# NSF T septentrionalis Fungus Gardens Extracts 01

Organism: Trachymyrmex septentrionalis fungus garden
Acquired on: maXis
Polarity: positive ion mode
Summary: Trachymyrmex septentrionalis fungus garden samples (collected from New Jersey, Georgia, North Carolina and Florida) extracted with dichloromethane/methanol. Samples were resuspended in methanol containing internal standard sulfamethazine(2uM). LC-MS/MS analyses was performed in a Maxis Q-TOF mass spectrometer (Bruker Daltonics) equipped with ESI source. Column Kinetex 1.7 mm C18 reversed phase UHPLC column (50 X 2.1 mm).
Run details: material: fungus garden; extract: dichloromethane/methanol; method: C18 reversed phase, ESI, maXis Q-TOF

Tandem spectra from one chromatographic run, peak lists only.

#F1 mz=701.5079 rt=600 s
strong (>30%): 701.5049
medium (5-30%): 282.2776 283.2770 589.3820 680.6596 698.4487 699.4582
weak (<5%): 184.0744 206.1049 208.2032 234.9022 254.2634 267.0855 287.1337 313.1731 318.2957 340.3616 396.2464 495.1176 559.4701 645.4350 682.6227

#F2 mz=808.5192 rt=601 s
strong (>30%): 236.0293 595.4737 808.5208
medium (5-30%): 283.1205 311.1139 334.1779 350.2241 362.1557 431.2204 445.2585 463.2815 481.2768 505.3513 596.4687 599.5007 621.4645 626.5156 746.4832 747.5016 750.5144 805.4995 805.5618

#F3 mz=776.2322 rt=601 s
strong (>30%): 184.0733 299.0615 355.0706 356.0726 359.0292
medium (5-30%): 223.0637 224.0625 225.0450 266.9975 281.0520 285.0078 300.0643 341.0177 357.0691 360.0265 361.0219 371.1019 372.0995 373.0834 415.0351 429.0891 430.0876

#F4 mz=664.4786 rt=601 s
strong (>30%): 552.3552 664.4803
medium (5-30%): 184.1003 216.1362 257.2231 268.2668 278.1398 303.2407 324.1404 334.1993 336.2187 374.2707 380.2118 440.2253 492.3355 551.3229 553.3599 554.3600 661.4631 661.5112 662.3495 662.4611

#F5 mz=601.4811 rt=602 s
strong (>30%): 321.2402 601.4822
medium (5-30%): 213.1663 219.1098 220.1172 253.1933 257.2237 260.1265 284.0433 299.2004 410.2524 418.2549 430.3364 431.2086 432.3204 459.3563 481.1327 497.1314 540.4363 541.4385 561.5423 572.2297

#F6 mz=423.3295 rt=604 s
strong (>30%): 223.1158 237.1317 293.1910 335.2401 423.3263
medium (5-30%): 175.1449 179.0483 181.0690 186.0945 195.0821 203.1514 204.1553 209.1131 294.2000 307.2098 311.2000 313.2646 323.1518 362.0804 368.2391 405.3201 421.3436

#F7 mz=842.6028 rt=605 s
strong (>30%): 186.1230 233.1732 291.2224 309.2289 339.1074 349.2617 389.2518 421.2514 447.2928 448.2906 505.3358 506.3336 563.3689 599.5048 600.4947 621.4158 679.4702 680.4707 737.4922 795.5357 796.5527 839.6318

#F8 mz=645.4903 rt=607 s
strong (>30%): 177.0888 193.1197 265.1758 309.2024 337.2356 378.2292
medium (5-30%): 178.0893 194.1191 209.1465 226.1239 286.1410 304.1494 310.2084 322.1701 332.2186 338.2503 397.2930 406.2191 425.3304 426.3285 469.3509 470.3581

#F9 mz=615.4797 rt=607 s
strong (>30%): 177.0891 193.1190 309.2043 337.2347 469.3500
medium (5-30%): 178.0889 194.1189 209.1520 265.1784 310.2084 325.2376 338.2326 353.2643 470.3484 471.3795 497.3818
weak (<5%): 177.1231 191.1092 192.1109 241.0682 249.1429 357.0650

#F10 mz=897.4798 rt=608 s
strong (>30%): 563.2252 564.2270 619.2857 675.3513
medium (5-30%): 205.1221 324.1518 364.1651 388.1775 406.1860 407.1879 415.1795 457.1922 462.2553 463.2467 514.2544 565.2365 599.5021 620.2933 676.3594 677.3566 711.3004 731.4089

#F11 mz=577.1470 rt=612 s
strong (>30%): 410.1607
medium (5-30%): 187.1115 215.1795 243.1743 244.1775 261.1328 354.0970 382.1642 411.1645 412.1606 466.3135 577.1447
weak (<5%): 188.1264 201.1647 207.0293 208.1380 225.0448 230.1587 312.3261 316.2354 354.1906 383.1691

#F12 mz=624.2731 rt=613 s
strong (>30%): 568.2104 624.2725
medium (5-30%): 193.0513 361.1366 417.2021 418.2055 512.1505 513.1530 569.2127 570.2120
weak (<5%): 211.0584 289.0989 305.0737 345.1603 351.1997 379.1471 380.0564 401.2226 418.0995 514.1484 571.2120 622.0289

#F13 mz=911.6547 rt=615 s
strong (>30%): 378.1927
medium (5-30%): 286.1783 314.1738 316.1889 332.1872 342.1706 360.1823 361.1826 376.1751 379.1924 396.2030 415.2267 508.3309 856.5983
weak (<5%): 377.1809 388.2470 420.1923 438.2087 510.3347 553.9956 563.3608 599.4966

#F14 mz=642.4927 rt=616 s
strong (>30%): 184.0618 202.0700 211.0592 213.0760 229.0701 268.1908 314.1967
medium (5-30%): 181.0509 193.0502 203.0741 212.0657 214.0810 253.0766 286.2029 296.1897 297.1870 315.2005 398.3250 426.3148 427.3292 444.3338 556.4533

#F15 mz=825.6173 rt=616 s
strong (>30%): 334.1647 352.1740
medium (5-30%): 288.1594 295.1168 306.1701 316.1542 332.1476 335.1667 350.1577 353.1761 464.3017 821.5427 823.5666
weak (<5%): 261.1623 270.1527 289.1620 304.1550 307.1750 354.1835 477.3127 600.5198 768.5450

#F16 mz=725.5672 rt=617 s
strong (>30%): 294.1336 560.2691
medium (5-30%): 202.1232 206.1879 220.1299 222.1441 234.2244 235.2256 238.1419 239.0920 246.1503 248.1265 249.1313 266.1429 290.1377 295.1382 308.1493 312.1457 340.2141 477.3177 561.2624 562.2650

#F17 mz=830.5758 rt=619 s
strong (>30%): 830.5746
medium (5-30%): 334.1650 352.1771 770.5542 771.5551
weak (<5%): 288.1586 289.1606 306.1706 307.1719 316.1563 335.1675 336.1731 353.1788 621.4888 658.4243 718.4445 754.4915 755.4971 756.5009 768.5319 772.5620 828.5615

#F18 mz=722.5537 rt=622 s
strong (>30%): 250.1440 308.1508
medium (5-30%): 208.1327 244.1326 248.1280 251.1456 262.1420 280.1526 288.1354 290.1374 294.1322 309.1512 324.1431 326.1574 377.3219 382.2228 424.2635 551.3141 608.3947 666.5344
weak (<5%): 434.2514 495.2533

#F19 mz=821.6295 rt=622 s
strong (>30%): 315.2085 317.2201 332.1509 352.1701 389.2074
medium (5-30%): 288.1617 298.1432 325.1958 334.1618 343.2028 345.2148 350.1583 361.2133 371.2014 390.2051 435.2843 477.3162 565.4180 607.4361 649.4720 661.4676 761.5995

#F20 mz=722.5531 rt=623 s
strong (>30%): 250.1435 262.1453 290.1401 308.1497
medium (5-30%): 208.1341 216.1368 234.1519 235.1492 244.1330 245.1385 251.0904 263.1455 266.1385 272.1298 280.1562 288.1281 294.1322 309.1511 326.1584 340.2097 377.3156 452.3388

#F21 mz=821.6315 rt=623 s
strong (>30%): 317.2222 332.1486 334.1636 343.2005 352.1758 389.2061 477.3282
medium (5-30%): 304.1530 305.1442 314.1389 315.2020 350.1628 361.2173 363.1812 371.2010 372.1979 390.2084 407.2291 417.2744 761.5961 765.5768 818.5332

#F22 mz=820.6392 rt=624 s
strong (>30%): 317.2285 332.1481 361.2117 371.1998 389.2080
medium (5-30%): 259.1544 315.2034 316.1523 323.1852 350.1538 352.1825 390.2039 407.2080 519.3393 543.2263 547.4139 575.5204 576.5225 649.4958 757.4196 818.4208 818.4892

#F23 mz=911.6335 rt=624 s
strong (>30%): 911.6351
medium (5-30%): 277.2246 355.1479 360.1841 377.1714 378.1932 379.1761 397.2141 415.2228 433.2365 433.3017 478.3292 599.4993 615.4905 675.4953 739.4742 744.5320 747.5109 847.6416 848.6674 855.5820 877.7085

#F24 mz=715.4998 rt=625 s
strong (>30%): 241.1955 327.2304 573.4890
medium (5-30%): 173.1308 237.2253 242.1962 255.2149 263.2327 319.1304 328.2378 341.2251 363.1767 364.1782 433.3017 434.3177 461.2024 523.4493 574.4922 575.4977 601.5176 635.4717 713.5439

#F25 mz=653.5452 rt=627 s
strong (>30%): 262.1083 264.1227
medium (5-30%): 190.1222 192.1383 193.0836 218.1159 220.0974 225.0744 234.1190 236.1262 263.1100 265.1277 280.1158 282.1333 544.3649 545.3672
weak (<5%): 193.1408 207.1075 252.1197 281.1185 373.0929 432.2324

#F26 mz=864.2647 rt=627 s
strong (>30%): 237.0790 299.0617 355.0695 359.0276
medium (5-30%): 223.0627 238.0798 239.0936 281.0508 285.0096 297.0817 300.0598 341.0190 356.0698 357.0676 360.0278 361.0286 371.0997 372.1025 373.0829 415.0370 429.0866 430.0881

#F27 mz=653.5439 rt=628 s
strong (>30%): 262.1074 264.1225 544.3598
medium (5-30%): 190.1236 192.1375 216.1009 218.1167 220.0964 225.0753 236.1292 263.1096 265.1264 280.1174 282.1342 432.2358 545.3625
weak (<5%): 191.1036 193.0862 193.1455 220.1329 234.1081 246.1128

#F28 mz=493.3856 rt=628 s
strong (>30%): 381.2604 493.3848
medium (5-30%): 269.1354 382.2657
weak (<5%): 232.2146 240.0808 270.1373 325.2480 383.2671

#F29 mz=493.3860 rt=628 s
strong (>30%): 381.2603 493.3869
medium (5-30%): 269.1342 382.2627
weak (<5%): 270.1378 338.8084 383.2624

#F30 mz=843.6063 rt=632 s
strong (>30%): 783.5824 843.6041
medium (5-30%): 266.0427 323.1604 339.1038 377.1644 537.3624 649.4758 650.4831 761.6051 762.5969 784.5879
weak (<5%): 221.0970 267.0422 295.1171 309.1356 335.2180 349.1925 575.5114 763.6073 784.4971 785.4695

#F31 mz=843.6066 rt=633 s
strong (>30%): 843.6045
medium (5-30%): 305.1506 761.6035 762.6113 783.5835 784.4779 784.6020
weak (<5%): 203.1836 293.1018 311.1125 324.1594 454.2974 519.3380 575.0129 575.5126 649.4928 651.4788 763.6279 785.4880 785.5840 787.5236 841.7226

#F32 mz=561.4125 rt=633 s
strong (>30%): 337.1667 449.2893 450.2893 559.5185 561.4177
medium (5-30%): 189.1253 206.2024 207.0251 245.2210 251.0556 279.1751 281.2900 302.0529 338.1599 378.0226 451.2967 481.3998 559.4796
weak (<5%): 184.0109 262.2623 407.3286 559.3721

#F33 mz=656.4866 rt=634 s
strong (>30%): 656.4847
medium (5-30%): 192.1376 209.0829 209.1154 221.0433 264.1177 264.1439 282.1310 432.2367 544.3526 545.3680 546.3806
weak (<5%): 206.0944 225.0835 255.0868 262.1068 265.1295 266.1214 270.1081 322.2407 408.2904 547.4369

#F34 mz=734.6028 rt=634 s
strong (>30%): 177.0878 265.1760 273.1955 337.2313 345.1826
medium (5-30%): 193.1200 239.0117 257.2224 271.1862 274.2135 306.1406 317.1870 318.1909 335.1949 338.2355 346.1818 353.2642 425.3268 497.3863 573.4866 575.4913 595.4710

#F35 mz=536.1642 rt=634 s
strong (>30%): 281.0508 299.0616
medium (5-30%): 223.0592 225.0406 282.0501 282.2780 283.0448 300.0641 301.0620 326.9645 341.0182 344.9751 345.9753 346.9793 355.0695 359.0284 360.0345 398.9989 415.0313 416.0356
weak (<5%): 239.0956 299.3013

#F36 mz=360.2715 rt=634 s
strong (>30%): 360.2695
weak (<5%): 193.1172 215.1076 255.1583 303.1556 330.2300 330.3024

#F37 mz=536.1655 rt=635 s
strong (>30%): 281.0504 299.0619 300.0618
medium (5-30%): 225.0412 239.0952 267.0001 282.0535 282.2788 301.0610 326.9637 341.0150 344.9804 345.9744 359.0242 415.0474 416.0323
weak (<5%): 221.0848 223.0667 227.0289 302.0580 343.0075 347.9735

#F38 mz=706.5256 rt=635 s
strong (>30%): 177.0880 265.1785 337.2352 338.2329 594.3928 706.5255
medium (5-30%): 178.0860 193.1220 242.1168 266.1772 273.2048 281.2119 395.2931 408.2066 425.3200 426.3293 436.2647 497.3800 548.3866 550.4084 551.4145 591.5290

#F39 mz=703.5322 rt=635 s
strong (>30%): 177.0882 193.1198 265.1767 337.2323
medium (5-30%): 178.0859 209.1490 249.1446 266.1807 281.2141 338.2344 353.2648 395.3334 425.3255 426.3245 438.2899 497.3790 520.3273 550.4047 561.4841 580.3599 594.4114 604.4447

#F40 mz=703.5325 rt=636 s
strong (>30%): 177.0856 265.1771 337.2361
medium (5-30%): 178.0945 193.1199 194.1222 209.1492 223.0650 266.1810 281.2032 317.2854 338.2333 338.2637 339.2391 355.0628 423.1772 425.3263 497.3716 548.3929 550.4118 594.3978 604.4503

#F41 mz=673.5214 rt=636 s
strong (>30%): 177.0883 193.1199 265.1750 337.2343
medium (5-30%): 178.0929 191.1062 266.1730 338.2356 353.2618 425.3258 497.3805 498.3805 575.5031
weak (<5%): 177.1408 194.1257 209.1453 281.2079 355.2416 426.3283 499.3871 670.5033 671.5024

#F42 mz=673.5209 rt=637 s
strong (>30%): 177.0882 193.1196 265.1767 337.2337
medium (5-30%): 178.0885 194.1218 266.1801 338.2372 353.2656 425.3214 497.3816 498.3821
weak (<5%): 209.1513 249.1533 281.2074 291.2002 426.3226 499.3854 575.5130 670.4979 671.4960

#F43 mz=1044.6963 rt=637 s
strong (>30%): 1044.6946
medium (5-30%): 355.0691 356.0757 359.0306 371.0958 432.1960 984.6693 1042.6749
weak (<5%): 287.0207 346.2437 360.0531 361.0258 373.0808 417.0355 429.0945 430.0833 433.2231 450.2123 451.2089 507.2811 985.6998 1040.7314

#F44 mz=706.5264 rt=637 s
strong (>30%): 265.1748 706.5235
medium (5-30%): 177.0898 178.0865 266.1736 293.2255 337.2356 338.2333 353.2646 356.2232 377.3242 436.2854 482.2701 483.3360 520.3238 536.3083 550.4156 551.3986 589.5351 594.4061 595.4113 650.4756

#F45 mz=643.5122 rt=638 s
strong (>30%): 177.0882 193.1193 337.2352 497.3793
medium (5-30%): 178.0918 191.1041 194.1228 338.2362 353.2656 498.3848
weak (<5%): 179.1008 184.0617 209.1483 210.1562 249.1400 254.2084 263.0895 265.1773 268.1886 270.1207 281.1708 354.2552

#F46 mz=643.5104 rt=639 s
strong (>30%): 177.0884 193.1200 337.2342 497.3813
medium (5-30%): 178.0901 194.1202 338.2388 353.2652 498.3814
weak (<5%): 177.1472 179.1004 191.1074 209.1501 265.1824 266.1768 337.2803 354.2651 355.2505

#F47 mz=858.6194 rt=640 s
strong (>30%): 311.1121
medium (5-30%): 247.0936 265.1098 291.0907 293.1014 293.1744 294.1706 309.0966 312.1139 330.1525 335.2161 353.1196 367.1715 391.2854 575.4932 576.4995 599.4822 743.4600 856.5920
weak (<5%): 322.1733 380.2051 386.1885

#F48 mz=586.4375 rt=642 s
strong (>30%): 474.3118 475.3159
medium (5-30%): 362.1884 418.2491 419.2543 476.3105 530.3730 531.3835 586.4381
weak (<5%): 306.1348 477.3194 532.3754

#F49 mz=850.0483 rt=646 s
strong (>30%): 807.9995
medium (5-30%): 290.1743 359.0424 362.1510 576.3835 789.5591 809.0039
weak (<5%): 181.1588 272.1638 279.0910 288.1548 334.1550 345.1771 355.0689 356.0608 411.2376 452.2854 564.0970 608.3144 645.3963 831.6328 846.6428

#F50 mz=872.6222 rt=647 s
strong (>30%): 872.6216
medium (5-30%): 363.1633 420.1970 812.5953 870.6024
weak (<5%): 186.1035 282.0916 323.1159 325.1360 335.1684 353.1536 356.1962 362.1640 374.1946 382.1721 382.1904 567.3844 704.4786 760.4893 812.6830 813.6070 869.7029

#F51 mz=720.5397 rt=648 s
strong (>30%): 608.4129 720.5406
medium (5-30%): 234.1469 278.1400 280.1521 390.2628 392.2821 436.2739 452.3004 496.2914 548.3953 564.4263 566.4058 609.4174
weak (<5%): 199.1452 207.1326 383.1388 453.3030 549.4147 589.9797 659.5495 660.5116

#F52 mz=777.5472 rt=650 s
strong (>30%): 184.0724 775.5344 777.5482
medium (5-30%): 265.0724 267.0863 268.0864 285.0937 717.5209 718.5278
weak (<5%): 185.0774 221.0865 223.0873 249.0737 250.0755 355.0655 356.0753 357.0616 575.5012 603.3777 663.4045 664.4434 665.4140

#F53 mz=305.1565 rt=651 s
strong (>30%): 305.1540
medium (5-30%): 179.1232 221.9152 222.8555 224.8599 233.8943 235.8958 247.8795 303.1862 303.2105

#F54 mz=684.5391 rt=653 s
strong (>30%): 239.0550
medium (5-30%): 175.0442 195.0261 195.0652 221.0464 222.0417 223.0623 240.0557 241.0610 241.1629 247.1654 257.0684 257.1096 258.0679 277.1038 303.2268 325.3199 351.1733 361.0294 552.3248 607.3961 628.3099

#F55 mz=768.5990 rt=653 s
strong (>30%): 350.1929 368.2098 424.2736 480.3311 481.3335
medium (5-30%): 238.0729 265.0693 267.0847 312.1386 322.2022 336.1509 339.1343 340.2066 351.2010 442.2816 443.2820 452.3436 499.3455 508.4075 554.4066 555.4036 624.4781

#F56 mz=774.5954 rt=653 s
strong (>30%): 267.0858 285.0966 511.3562 512.3530 774.5903
medium (5-30%): 219.1753 221.0790 225.0381 249.0758 266.0746 266.9986 268.0904 283.0982 293.1869 355.0667 555.4131 603.3788 719.4975 755.7322 771.6068 772.5527 772.6186

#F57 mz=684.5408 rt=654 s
strong (>30%): 239.0543
medium (5-30%): 193.0514 195.0675 221.0434 222.0496 240.0607 295.1192
weak (<5%): 194.0486 207.1079 211.0512 223.0626 241.0691 253.1239 257.0619 265.1429 341.0237 357.0567 361.2300 400.3247 401.3432 435.2969 554.3728

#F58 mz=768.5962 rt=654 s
strong (>30%): 350.1929 368.2055 424.2737 480.3301 481.3362 554.4025
medium (5-30%): 210.0763 238.0766 250.1467 266.1398 284.1429 294.1347 294.2108 295.1744 312.1430 340.2129 351.2051 396.2717 425.2765 442.2772 498.3350 508.4030

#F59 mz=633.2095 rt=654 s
strong (>30%): 243.1724 340.0807 354.1051 396.1442 410.1613 466.2276 467.2289 522.3801 631.4829 633.2161
medium (5-30%): 245.1330 298.0301 299.2281 341.0973 355.4035 364.1729 398.1445 488.2694 542.3055 630.3985 630.5742 631.5274

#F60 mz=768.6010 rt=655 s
strong (>30%): 278.1383 322.1271 350.1958 424.2677 480.3294
medium (5-30%): 210.0728 250.1429 266.1341 279.1396 295.1692 304.1143 323.1310 335.2180 340.1396 368.2057 391.2809 396.2704 425.2698 442.2805 481.3324 519.3697 554.4051

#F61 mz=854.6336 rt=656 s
strong (>30%): 255.1084 282.0956 356.1638 366.1730 394.2229 422.2968 450.2956 468.2967 506.3308 510.3144 524.3597 580.4317 640.4432 664.4846 791.5552 794.6117 795.6370 809.0071 854.6282
medium (5-30%): 413.2259 454.2395 525.3749

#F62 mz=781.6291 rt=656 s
strong (>30%): 184.0737 246.1498 290.1389 336.1444
medium (5-30%): 185.0778 218.1209 244.1312 247.1509 272.1242 279.0841 292.1522 316.1215 317.1190 318.1340 334.1258 337.1465 392.2021 672.4388
weak (<5%): 186.0792 245.1385 338.1484 616.5206

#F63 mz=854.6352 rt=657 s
strong (>30%): 287.1211 310.1596 338.1581 356.1625 361.0027 366.2207 394.2267 395.2265 412.2433 468.3022 524.3527 525.3577 552.3632 566.3607 580.4195 608.4114 636.4870 689.4745 794.6115 795.6251 852.6337 854.6242
